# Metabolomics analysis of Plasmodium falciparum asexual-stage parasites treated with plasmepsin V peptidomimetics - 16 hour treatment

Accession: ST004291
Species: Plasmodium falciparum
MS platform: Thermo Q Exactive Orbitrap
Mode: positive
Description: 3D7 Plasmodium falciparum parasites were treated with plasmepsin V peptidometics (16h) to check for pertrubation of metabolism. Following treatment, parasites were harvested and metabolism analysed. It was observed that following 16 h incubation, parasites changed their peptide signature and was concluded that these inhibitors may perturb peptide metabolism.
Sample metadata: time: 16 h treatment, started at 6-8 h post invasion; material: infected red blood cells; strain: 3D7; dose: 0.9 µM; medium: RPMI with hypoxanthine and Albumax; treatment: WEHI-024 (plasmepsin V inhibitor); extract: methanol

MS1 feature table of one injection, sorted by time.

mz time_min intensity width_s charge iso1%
472.375 10.68 1.0e5 5 - -
709.902 10.68 7.5e4 6 - -
656.167 10.69 7.1e4 23 - -
667.912 10.69 6.6e4 7 - -
340.302 10.71 9.5e4 9 - -
212.061 10.71 9.1e4 7 - -
247.166 10.71 8.9e4 12 - -
615.182 10.71 8.4e4 22 - -
177.091 10.71 5.4e4 4 - -
212.175 10.71 4.8e4 7 - -
462.850 10.71 4.7e4 5 - -
118.095 10.72 1.6e5 12 - -
118.093 10.72 1.1e5 13 - -
118.071 10.72 1.1e5 9 - -
215.094 10.72 7.2e4 9 - -
148.060 10.72 6.1e4 9 - -
205.126 10.72 5.2e4 4 - -
132.112 10.74 6.6e4 13 - -
842.342 10.74 5.9e4 10 - -
413.790 10.76 6.7e4 7 - -
682.518 10.76 4.9e4 10 - -
138.055 10.76 4.2e4 9 - -
677.210 10.77 1.2e5 54 - -
130.159 10.77 7.9e4 33 - -
698.392 10.77 7.4e4 9 - -
193.143 10.77 4.3e4 8 - -
276.155 10.77 3.8e4 14 - -
427.985 10.77 3.7e4 12 - -
297.144 10.77 3.4e4 7 - -
216.058 10.79 1.7e5 12 - -
740.383 10.79 8.1e4 16 - -
119.083 10.79 7.2e4 11 - -
793.366 10.79 6.5e4 10 - -
493.958 10.79 5.5e4 7 - -
709.383 10.79 5.3e4 8 - -
747.269 10.80 1.6e5 13 - -
118.077 10.80 1.5e5 6 - -
118.101 10.80 1.1e5 12 - -
387.994 10.80 7.9e4 11 - -
343.189 10.80 7.1e4 12 - -
732.939 10.80 5.1e4 6 - -
118.119 10.80 4.7e4 15 - -
751.373 10.80 4.6e4 11 - -
763.941 10.80 4.6e4 6 - -
785.920 10.80 4.4e4 10 - -
139.050 10.80 4.1e4 17 - -
614.180 10.82 2.0e5 39 - -
118.072 10.82 1.7e5 7 - -
118.097 10.82 1.0e5 11 - -
212.136 10.82 1.0e5 5 - -
132.091 10.82 9.2e4 9 - -
667.393 10.82 8.6e4 10 - -
132.119 10.82 8.0e4 6 - -
186.124 10.82 6.8e4 13 - -
176.066 10.82 6.5e4 7 - -
614.410 10.82 6.4e4 11 - -
260.124 10.82 6.3e4 11 - -
835.357 10.82 6.1e4 13 - -
866.354 10.82 6.0e4 9 - -
212.122 10.82 5.9e4 8 - -
140.068 10.82 5.2e4 6 - -
449.994 10.82 5.1e4 7 - -
417.419 10.82 4.9e4 8 - -
656.402 10.84 7.1e4 14 - -
869.902 10.84 5.6e4 6 - -
352.253 10.85 9.7e4 18 - -
413.790 10.85 9.3e4 9 - -
212.128 10.85 8.6e4 13 - -
132.113 10.85 7.8e4 8 - -
599.399 10.85 7.5e4 14 - -
227.114 10.85 6.8e4 13 - -
782.373 10.85 5.9e4 11 - -
437.416 10.85 4.9e4 10 - -
679.956 10.85 4.6e4 5 - -
146.081 10.85 4.3e4 7 - -
212.079 10.87 1.5e5 26 - -
282.030 10.87 8.8e4 11 - -
212.067 10.87 8.2e4 18 - -
595.976 10.87 6.5e4 13 - -
322.021 10.87 5.4e4 5 - -
284.222 10.87 5.3e4 7 - -
344.030 10.87 3.1e4 13 - -
384.187 10.88 7.7e4 13 - -
847.919 10.88 3.9e4 7 - -
214.082 10.90 1.2e5 13 - -
685.827 10.90 9.3e4 22 - -
676.207 10.92 2.6e5 51 - -
625.401 10.92 5.8e4 5 - -
193.143 10.92 4.3e4 12 - -
159.149 10.92 4.0e4 13 - -
132.065 10.92 3.9e4 18 - -
173.042 10.93 1.3e5 14 - -
400.243 10.93 1.0e5 79 - -
184.072 10.93 6.3e4 20 - -
348.772 10.93 4.1e4 9 - -
172.116 10.93 4.0e4 12 - -
842.800 10.95 1.1e5 26 - -
926.783 10.95 7.6e4 22 - -
188.032 10.95 3.9e4 20 - -
570.847 10.96 1.3e5 68 - -
